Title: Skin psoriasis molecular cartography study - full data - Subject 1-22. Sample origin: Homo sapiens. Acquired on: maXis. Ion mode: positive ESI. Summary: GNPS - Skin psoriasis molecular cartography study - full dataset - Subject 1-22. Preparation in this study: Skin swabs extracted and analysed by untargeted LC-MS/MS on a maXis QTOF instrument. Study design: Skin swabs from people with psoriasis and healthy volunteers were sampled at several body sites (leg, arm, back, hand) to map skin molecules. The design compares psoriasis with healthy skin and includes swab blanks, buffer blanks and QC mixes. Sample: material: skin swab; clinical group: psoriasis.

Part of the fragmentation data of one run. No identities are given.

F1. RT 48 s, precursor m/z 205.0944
strong (>30%): 146.060 188.071
medium (5-30%): 91.955 144.086 160.097 171.105 186.950 186.999 188.129 189.069 205.098

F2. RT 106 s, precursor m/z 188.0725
strong (>30%): 188.070
medium (5-30%): 98.070 128.952 144.087 146.060 147.061 170.063 170.979 171.061 177.005

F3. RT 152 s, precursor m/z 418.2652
strong (>30%): 401.236
medium (5-30%): 89.056 149.020 165.088 189.109 273.139 277.087 284.162 313.178 319.122 402.240 418.262
weak (<5%): 195.077 239.141 343.088

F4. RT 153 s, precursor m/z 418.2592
strong (>30%): 401.240
medium (5-30%): 127.149 129.088 195.125 357.203 383.226 400.190 402.245 403.232 416.197
weak (<5%): 402.770

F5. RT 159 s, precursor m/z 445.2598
strong (>30%): 247.135 265.142 266.143
medium (5-30%): 123.081 125.028 145.087 187.108 193.089 195.120 215.126 267.245 313.197 378.270 409.097

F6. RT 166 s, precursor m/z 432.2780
strong (>30%): 415.252 432.278
medium (5-30%): 115.037 133.091 177.109 200.028 208.953 283.185 295.119 327.205 351.021 367.028 384.832 416.249

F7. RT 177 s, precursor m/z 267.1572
strong (>30%): 267.156
medium (5-30%): 144.098 175.142 248.095

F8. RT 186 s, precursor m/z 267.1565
strong (>30%): 267.156
medium (5-30%): 249.112
weak (<5%): 164.956 165.846 187.078 209.116 225.088 263.076

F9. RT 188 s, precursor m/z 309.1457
strong (>30%): 309.145
medium (5-30%): 99.081 134.051 139.052 174.972 213.095 247.144 258.995 265.170 291.266 307.218
weak (<5%): 229.808 229.862 245.050 287.060 293.229 307.158

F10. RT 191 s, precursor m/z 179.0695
strong (>30%): 179.068
medium (5-30%): 123.084 161.059 161.070

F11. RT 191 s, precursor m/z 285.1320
strong (>30%): 100.035 125.062 179.101 187.108 250.202 262.945 267.147 267.174 270.251 281.880

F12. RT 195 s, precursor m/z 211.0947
strong (>30%): 211.096
medium (5-30%): 109.100 164.010 170.117
weak (<5%): 195.126

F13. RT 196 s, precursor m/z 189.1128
strong (>30%): 189.110
medium (5-30%): 112.081 125.091 147.943 171.102 173.061

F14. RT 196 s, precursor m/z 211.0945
strong (>30%): 211.092
medium (5-30%): 137.099 167.070 175.106 175.145 178.050
weak (<5%): 195.122

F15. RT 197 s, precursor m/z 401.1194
strong (>30%): 401.119
medium (5-30%): 139.107 162.073 167.074 185.063 204.054 259.057 267.164 331.918 351.109 368.933 371.146
weak (<5%): 399.130

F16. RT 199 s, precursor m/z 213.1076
strong (>30%): 213.110
medium (5-30%): 143.993 151.039 190.037
weak (<5%): 167.950

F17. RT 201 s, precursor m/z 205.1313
strong (>30%): 205.130
weak (<5%): 178.120

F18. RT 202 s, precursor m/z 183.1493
strong (>30%): 156.138 159.970 183.151
medium (5-30%): 93.071 125.064 177.011

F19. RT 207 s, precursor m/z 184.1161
strong (>30%): 161.100 184.115
medium (5-30%): 95.017 99.046 113.021 115.983 131.974 143.002 162.102 163.111 165.090 179.109 179.954

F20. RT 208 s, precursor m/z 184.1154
strong (>30%): 161.098 184.114
medium (5-30%): 95.017 131.975 143.087 156.136 159.966 160.967 161.965 162.011 162.099 163.120 167.011 167.098 179.109 181.128

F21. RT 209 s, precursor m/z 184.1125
strong (>30%): 161.100 184.114
medium (5-30%): 141.958 156.143 159.965 160.967 162.104 179.103
weak (<5%): 181.116

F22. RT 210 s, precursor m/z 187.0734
strong (>30%): 163.115 181.125 187.071
medium (5-30%): 95.014 98.051 105.939 114.878 123.116 145.110 160.073 163.093 164.110 170.125 182.124

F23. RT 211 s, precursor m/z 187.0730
strong (>30%): 163.117 164.111 181.126
medium (5-30%): 118.942 121.069 126.022 128.101 128.144 145.105 163.020 187.075
weak (<5%): 127.036

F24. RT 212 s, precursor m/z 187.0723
strong (>30%): 163.117 187.073
medium (5-30%): 117.076 145.041 145.104 146.058 163.963 164.122 171.062 181.015 181.125 181.950 182.121

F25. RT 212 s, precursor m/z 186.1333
strong (>30%): 163.114 186.130
medium (5-30%): 99.062 103.055 121.068 127.096 142.964 145.109 162.099 164.117 167.136 181.120 182.131
weak (<5%): 114.963 128.959

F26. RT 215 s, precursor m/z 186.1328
strong (>30%): 163.117 186.130
medium (5-30%): 99.064 107.046 127.091 143.089 145.105 164.114 167.070 169.085 181.126

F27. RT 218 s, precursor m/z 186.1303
strong (>30%): 163.115 186.128
medium (5-30%): 116.049 119.057 140.146 145.105 162.947 163.813 181.130 183.123

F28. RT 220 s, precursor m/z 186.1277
strong (>30%): 163.112 181.124
medium (5-30%): 93.036 97.991 107.051 145.106 146.108 146.963 164.115 164.161 167.069 167.107 177.016 180.015 182.134

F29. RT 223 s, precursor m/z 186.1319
strong (>30%): 163.115 186.132
medium (5-30%): 78.006 79.018 85.065 99.043 127.091 145.106 163.947 164.107 181.129 182.132
weak (<5%): 149.103

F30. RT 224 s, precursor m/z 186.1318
strong (>30%): 145.106 163.115 181.125 186.130
medium (5-30%): 84.961 107.052 117.073 127.093 164.113 171.100 181.947 182.123 183.128
weak (<5%): 163.941
